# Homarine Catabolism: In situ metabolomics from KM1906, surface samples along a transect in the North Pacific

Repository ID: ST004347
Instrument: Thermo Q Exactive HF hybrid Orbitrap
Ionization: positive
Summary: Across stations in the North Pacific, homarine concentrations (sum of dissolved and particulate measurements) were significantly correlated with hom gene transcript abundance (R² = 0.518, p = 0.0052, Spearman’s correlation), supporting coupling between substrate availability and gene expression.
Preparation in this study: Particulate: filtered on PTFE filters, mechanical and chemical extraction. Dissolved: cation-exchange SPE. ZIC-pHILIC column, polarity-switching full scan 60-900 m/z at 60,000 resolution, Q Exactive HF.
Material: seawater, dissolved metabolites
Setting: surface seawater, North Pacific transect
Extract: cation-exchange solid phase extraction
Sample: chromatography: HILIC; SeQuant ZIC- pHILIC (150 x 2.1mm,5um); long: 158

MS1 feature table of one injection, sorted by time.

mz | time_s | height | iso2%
179.107 | 101 | 2.3e4 | -
254.175 | 101 | 2.1e4 | -
214.180 | 101 | 2.0e4 | -
246.207 | 101 | 2.0e4 | -
123.055 | 101 | 1.7e4 | -
262.165 | 102 | 7.8e4 | -
153.091 | 102 | 7.6e4 | -
296.243 | 102 | 5.9e4 | -
111.081 | 102 | 5.1e4 | -
211.133 | 102 | 4.3e4 | -
109.065 | 102 | 4.2e4 | -
290.233 | 102 | 3.6e4 | -
255.102 | 102 | 3.4e4 | -
155.070 | 102 | 3.3e4 | -
187.097 | 102 | 3.1e4 | -
157.086 | 102 | 3.1e4 | -
302.196 | 102 | 2.6e4 | -
177.112 | 102 | 2.6e4 | -
227.128 | 102 | 2.5e4 | -
116.053 | 102 | 2.4e4 | -
193.159 | 102 | 2.0e4 | -
680.481 | 102 | 2.0e4 | -
330.228 | 102 | 1.9e4 | -
235.181 | 102 | 1.9e4 | -
300.217 | 103 | 6.8e4 | -
115.076 | 103 | 6.2e4 | -
97.065 | 103 | 5.3e4 | -
229.072 | 103 | 3.7e4 | -
362.170 | 103 | 3.6e4 | -
233.078 | 103 | 3.1e4 | -
188.107 | 103 | 2.7e4 | -
224.149 | 103 | 2.5e4 | -
127.075 | 103 | 2.4e4 | -
282.191 | 103 | 2.3e4 | -
135.117 | 103 | 1.9e4 | -
169.086 | 104 | 7.0e4 | -
268.212 | 104 | 5.8e4 | -
83.086 | 104 | 5.3e4 | -
300.159 | 104 | 5.1e4 | -
255.159 | 104 | 4.6e4 | -
199.169 | 104 | 4.0e4 | -
232.191 | 104 | 3.7e4 | -
290.196 | 104 | 3.2e4 | -
129.091 | 104 | 3.1e4 | -
302.233 | 104 | 3.0e4 | -
332.186 | 104 | 2.8e4 | -
237.149 | 104 | 2.7e4 | -
153.128 | 104 | 2.6e4 | -
243.159 | 104 | 2.5e4 | -
148.097 | 104 | 2.5e4 | -
193.123 | 104 | 2.4e4 | -
236.185 | 104 | 2.4e4 | -
276.181 | 104 | 2.4e4 | -
169.122 | 105 | 7.3e4 | -
91.042 | 105 | 5.9e4 | -
197.117 | 105 | 5.2e4 | -
123.081 | 105 | 4.8e4 | -
225.149 | 105 | 4.8e4 | -
101.097 | 105 | 4.4e4 | -
105.070 | 105 | 4.2e4 | -
260.222 | 105 | 3.6e4 | -
237.091 | 105 | 3.5e4 | -
186.149 | 105 | 3.5e4 | -
228.160 | 105 | 3.3e4 | -
313.176 | 105 | 2.7e4 | -
99.045 | 105 | 2.0e4 | -
272.150 | 105 | 2.0e4 | -
107.086 | 106 | 5.9e4 | -
204.102 | 106 | 4.9e4 | -
165.091 | 106 | 4.6e4 | -
227.164 | 106 | 4.5e4 | -
288.217 | 106 | 4.3e4 | -
178.123 | 106 | 3.8e4 | -
149.096 | 106 | 3.6e4 | -
133.101 | 106 | 3.5e4 | -
273.254 | 106 | 3.5e4 | -
268.155 | 106 | 3.3e4 | -
215.164 | 106 | 3.3e4 | -
164.107 | 106 | 2.9e4 | -
238.123 | 106 | 2.5e4 | -
304.212 | 106 | 2.4e4 | -
222.149 | 106 | 2.3e4 | -
127.112 | 106 | 2.2e4 | -
241.144 | 106 | 2.1e4 | -
72.045 | 106 | 2.1e4 | -
202.107 | 106 | 2.0e4 | -
237.170 | 107 | 7.8e4 | -
218.139 | 107 | 7.7e4 | -
170.027 | 107 | 7.0e4 | -
237.196 | 107 | 4.1e4 | -
150.091 | 107 | 3.6e4 | -
169.134 | 107 | 3.6e4 | -
203.139 | 107 | 3.1e4 | -
131.107 | 107 | 3.1e4 | -
207.138 | 107 | 3.0e4 | -
251.128 | 107 | 3.0e4 | -
168.946 | 107 | 2.9e4 | -
190.144 | 107 | 2.7e4 | -
150.027 | 107 | 2.6e4 | -
223.133 | 107 | 2.1e4 | -
112.051 | 107 | 2.0e4 | -
179.128 | 108 | 7.4e4 | -
166.144 | 108 | 6.4e4 | -
123.117 | 108 | 6.3e4 | -
146.118 | 108 | 6.2e4 | -
168.138 | 108 | 5.4e4 | -
170.154 | 108 | 4.1e4 | -
232.154 | 108 | 3.7e4 | -
144.928 | 108 | 3.3e4 | -
178.086 | 108 | 3.2e4 | -
218.175 | 108 | 3.2e4 | -
222.091 | 108 | 3.2e4 | -
227.322 | 108 | 2.9e4 | -
173.117 | 108 | 2.7e4 | -
106.066 | 108 | 2.6e4 | -
208.170 | 108 | 2.5e4 | -
208.133 | 108 | 2.4e4 | -
243.243 | 108 | 2.3e4 | -
122.060 | 108 | 2.3e4 | -
428.276 | 108 | 2.1e4 | -
151.112 | 109 | 4.6e4 | -
241.228 | 109 | 4.5e4 | -
154.123 | 109 | 4.4e4 | -
318.239 | 109 | 4.1e4 | -
124.112 | 109 | 3.4e4 | -
324.217 | 109 | 3.4e4 | -
209.139 | 109 | 3.1e4 | -
331.214 | 109 | 2.9e4 | -
181.086 | 109 | 2.6e4 | -
147.081 | 109 | 2.3e4 | -
229.144 | 109 | 2.3e4 | -
172.146 | 109 | 2.2e4 | -
287.162 | 109 | 2.0e4 | -
117.091 | 110 | 7.1e4 | -
139.075 | 110 | 5.1e4 | -
432.281 | 110 | 3.2e4 | -
204.123 | 110 | 2.8e4 | -
238.144 | 110 | 1.8e4 | -
262.202 | 110 | 1.6e4 | -
367.332 | 111 | 6.3e4 | -
136.076 | 111 | 6.2e4 | -
179.064 | 111 | 6.1e4 | -
141.091 | 111 | 5.5e4 | -
179.092 | 111 | 5.4e4 | -
300.169 | 111 | 4.5e4 | -
176.107 | 111 | 3.8e4 | -
137.096 | 111 | 3.6e4 | -
217.191 | 111 | 3.3e4 | -
166.123 | 111 | 3.2e4 | -
268.180 | 111 | 3.1e4 | -
273.181 | 111 | 2.8e4 | -
399.109 | 111 | 2.6e4 | -
107.061 | 111 | 2.3e4 | -
196.133 | 111 | 2.0e4 | -
109.076 | 111 | 2.0e4 | -
121.101 | 111 | 5.4e4 | -
139.112 | 111 | 5.3e4 | -
171.138 | 111 | 4.1e4 | -
226.144 | 111 | 3.8e4 | -
227.319 | 111 | 2.9e4 | -
84.058 | 111 | 2.6e4 | -
116.053 | 111 | 2.4e4 | -
273.147 | 111 | 2.1e4 | -
112.112 | 111 | 1.7e4 | -
388.254 | 112 | 7.6e4 | -
229.191 | 112 | 6.9e4 | -
286.156 | 112 | 5.4e4 | -
128.144 | 112 | 2.4e4 | -
99.081 | 112 | 2.4e4 | -
304.176 | 112 | 2.1e4 | -
301.178 | 113 | 3.4e4 | -
288.113 | 113 | 2.6e4 | -
144.081 | 113 | 2.4e4 | -
138.055 | 113 | 2.1e4 | -
438.379 | 113 | 1.5e4 | -
348.248 | 114 | 7.0e4 | -
172.076 | 114 | 6.4e4 | -
302.185 | 114 | 4.4e4 | -
129.102 | 114 | 4.0e4 | -
133.084 | 114 | 3.9e4 | -
324.167 | 114 | 3.7e4 | -
125.036 | 114 | 3.4e4 | -
305.173 | 114 | 2.8e4 | -
396.916 | 114 | 2.5e4 | -
293.149 | 114 | 2.4e4 | -
371.327 | 114 | 2.3e4 | -
104.037 | 114 | 2.1e4 | -
141.113 | 115 | 6.9e4 | -
284.174 | 115 | 3.4e4 | -
240.066 | 115 | 2.8e4 | -
346.236 | 115 | 2.4e4 | -
303.190 | 115 | 2.3e4 | -
158.097 | 115 | 2.1e4 | -
219.047 | 115 | 2.1e4 | -
338.056 | 115 | 2.0e4 | -
238.086 | 115 | 2.0e4 | -
680.481 | 115 | 2.0e4 | -
342.108 | 116 | 5.5e4 | -
162.091 | 116 | 5.4e4 | -
346.174 | 116 | 4.8e4 | -
343.215 | 116 | 4.8e4 | -
195.092 | 116 | 4.2e4 | -
182.118 | 116 | 3.9e4 | -
315.149 | 116 | 3.5e4 | -
299.162 | 116 | 3.2e4 | -
83.086 | 116 | 2.9e4 | -
285.180 | 116 | 2.2e4 | -
258.279 | 116 | 1.7e4 | -
345.169 | 117 | 7.0e4 | -
179.128 | 117 | 6.4e4 | -
125.060 | 117 | 5.7e4 | -
121.029 | 117 | 5.4e4 | -
283.175 | 117 | 4.5e4 | -
229.155 | 117 | 3.6e4 | -
105.045 | 117 | 2.9e4 | -
193.110 | 117 | 2.8e4 | -
174.149 | 117 | 2.7e4 | -
243.207 | 117 | 2.5e4 | -
191.164 | 117 | 2.2e4 | -
298.157 | 118 | 6.8e4 | -
154.086 | 118 | 5.4e4 | -
196.154 | 118 | 4.3e4 | -
132.121 | 118 | 2.8e4 | -
91.051 | 118 | 2.7e4 | -
84.058 | 118 | 2.2e4 | -
196.097 | 118 | 2.1e4 | -
72.045 | 118 | 2.0e4 | -
304.248 | 118 | 1.9e4 | -
126.092 | 119 | 6.6e4 | -
125.096 | 119 | 5.3e4 | -
209.139 | 119 | 5.2e4 | -
168.065 | 119 | 3.8e4 | -
152.107 | 119 | 3.7e4 | -
211.087 | 119 | 3.6e4 | -
709.515 | 119 | 2.5e4 | -
88.051 | 119 | 2.2e4 | -
220.097 | 119 | 2.2e4 | -
358.234 | 119 | 1.8e4 | -
135.117 | 119 | 1.7e4 | -
416.374 | 119 | 1.6e4 | -
189.149 | 119 | 1.5e4 | -
248.186 | 120 | 7.6e4 | -
185.117 | 120 | 7.2e4 | -
121.086 | 120 | 3.8e4 | -
150.085 | 120 | 3.5e4 | -
161.038 | 120 | 2.9e4 | -
220.155 | 120 | 1.9e4 | -
178.986 | 120 | 1.8e4 | -
208.170 | 121 | 2.2e4 | -
297.042 | 121 | 2.1e4 | -
493.327 | 121 | 2.0e4 | -
234.918 | 121 | 1.8e4 | -
148.076 | 122 | 4.7e4 | -
185.141 | 122 | 2.5e4 | -
285.147 | 122 | 2.1e4 | -
77.039 | 122 | 1.9e4 | -
343.296 | 123 | 7.3e4 | -
260.186 | 123 | 3.3e4 | -
111.044 | 123 | 3.1e4 | -
193.002 | 123 | 2.2e4 | -
234.170 | 123 | 2.1e4 | -
138.085 | 123 | 2.0e4 | -
359.209 | 123 | 2.0e4 | -
296.141 | 124 | 2.5e4 | -
208.191 | 124 | 1.8e4 | -
250.086 | 124 | 6.2e4 | -
453.344 | 124 | 4.5e4 | -
153.102 | 124 | 3.5e4 | -
155.070 | 124 | 2.9e4 | -
84.058 | 124 | 2.2e4 | -
196.076 | 124 | 2.1e4 | -
240.232 | 124 | 1.7e4 | -
117.091 | 125 | 6.9e4 | -
117.103 | 125 | 5.6e4 | -
127.039 | 125 | 3.5e4 | -
160.133 | 125 | 3.0e4 | -
186.186 | 125 | 2.0e4 | -
420.332 | 125 | 1.7e4 | -
513.134 | 126 | 6.6e4 | -
215.139 | 126 | 2.3e4 | -
490.058 | 127 | 6.7e4 | -
189.113 | 127 | 5.7e4 | -
289.122 | 127 | 4.8e4 | -
182.139 | 127 | 4.8e4 | -
115.089 | 127 | 3.6e4 | -
105.045 | 127 | 3.1e4 | -
344.207 | 127 | 2.6e4 | -
181.134 | 127 | 2.4e4 | -
445.001 | 127 | 2.3e4 | -
278.196 | 127 | 2.2e4 | -
274.213 | 127 | 1.6e4 | -
240.181 | 128 | 5.9e4 | -
452.116 | 128 | 4.9e4 | -
264.115 | 128 | 3.6e4 | -
468.076 | 128 | 2.4e4 | -
457.071 | 128 | 2.3e4 | -
140.011 | 128 | 1.8e4 | -
143.118 | 129 | 7.2e4 | -
435.089 | 129 | 4.7e4 | -
781.282 | 129 | 3.4e4 | -
177.112 | 129 | 3.1e4 | -
84.081 | 129 | 2.3e4 | -
122.060 | 129 | 2.0e4 | -
212.165 | 130 | 7.9e4 | -
240.123 | 130 | 7.2e4 | -
177.055 | 130 | 6.6e4 | -
160.076 | 130 | 4.2e4 | -
312.229 | 130 | 3.9e4 | -
134.060 | 130 | 2.6e4 | -
113.079 | 130 | 2.3e4 | -
201.160 | 130 | 1.8e4 | -
230.175 | 131 | 6.2e4 | -
200.165 | 131 | 5.9e4 | -
275.233 | 131 | 5.4e4 | -
181.026 | 131 | 5.3e4 | -
136.100 | 131 | 5.0e4 | -
466.982 | 131 | 4.0e4 | -
237.986 | 131 | 2.1e4 | -
191.164 | 131 | 1.5e4 | -
182.154 | 132 | 5.6e4 | -
145.016 | 133 | 4.6e4 | -
186.055 | 133 | 3.0e4 | -
262.144 | 133 | 3.0e4 | -
161.071 | 133 | 2.8e4 | -
243.134 | 133 | 2.8e4 | -
264.160 | 133 | 2.5e4 | -
463.230 | 133 | 2.2e4 | -
199.144 | 133 | 1.9e4 | -
155.107 | 134 | 7.5e4 | -
188.128 | 134 | 6.0e4 | -
183.102 | 134 | 5.9e4 | -
225.135 | 134 | 5.8e4 | -
246.170 | 134 | 5.5e4 | -
181.097 | 134 | 5.4e4 | -
210.106 | 134 | 5.3e4 | -
167.082 | 134 | 5.1e4 | -
171.102 | 134 | 5.0e4 | -
254.046 | 134 | 5.0e4 | -
346.175 | 134 | 4.9e4 | -
271.997 | 134 | 4.7e4 | -
272.233 | 134 | 4.7e4 | -
150.085 | 134 | 4.7e4 | -
206.045 | 134 | 4.5e4 | -
99.045 | 134 | 4.2e4 | -
306.181 | 134 | 3.9e4 | -
225.123 | 134 | 3.2e4 | -
198.113 | 134 | 3.0e4 | -
266.139 | 134 | 2.8e4 | -
209.165 | 134 | 2.8e4 | -
193.096 | 134 | 2.7e4 | -
165.102 | 134 | 2.6e4 | -
171.055 | 134 | 2.5e4 | -
260.128 | 134 | 2.4e4 | -
136.039 | 134 | 2.4e4 | -
200.128 | 135 | 7.7e4 | -
216.066 | 135 | 7.6e4 | -
230.970 | 135 | 7.4e4 | -
139.087 | 135 | 7.1e4 | -
256.166 | 135 | 7.1e4 | -
290.208 | 135 | 7.0e4 | -
266.081 | 135 | 6.3e4 | -
169.097 | 135 | 6.3e4 | -
141.091 | 135 | 6.1e4 | -
186.113 | 135 | 5.7e4 | -
213.066 | 135 | 5.6e4 | -
123.081 | 135 | 5.6e4 | -
211.144 | 135 | 5.4e4 | -
242.045 | 135 | 5.3e4 | -
245.150 | 135 | 5.2e4 | -
137.071 | 135 | 5.0e4 | -
193.134 | 135 | 4.8e4 | -
216.123 | 135 | 4.7e4 | -
183.113 | 135 | 4.5e4 | -
142.086 | 135 | 4.4e4 | -
229.118 | 135 | 4.3e4 | -
197.129 | 135 | 4.3e4 | -
196.097 | 135 | 4.3e4 | -
133.086 | 135 | 4.1e4 | -
116.071 | 135 | 4.1e4 | -
209.129 | 135 | 4.0e4 | -
421.093 | 135 | 4.0e4 | -
172.097 | 135 | 4.0e4 | -
222.112 | 135 | 4.0e4 | -
208.097 | 135 | 3.9e4 | -
264.066 | 135 | 3.6e4 | -
184.097 | 135 | 3.5e4 | -
228.123 | 135 | 3.5e4 | -
236.092 | 135 | 3.5e4 | -
210.113 | 135 | 3.5e4 | -
170.154 | 135 | 3.5e4 | -
244.155 | 135 | 3.4e4 | -
201.112 | 135 | 3.3e4 | -
149.071 | 135 | 3.2e4 | -
178.086 | 135 | 3.1e4 | -
244.264 | 135 | 2.9e4 | -
180.021 | 135 | 2.9e4 | -
128.071 | 135 | 2.8e4 | -
304.176 | 135 | 2.8e4 | -
237.124 | 135 | 2.7e4 | -
158.081 | 135 | 2.7e4 | -
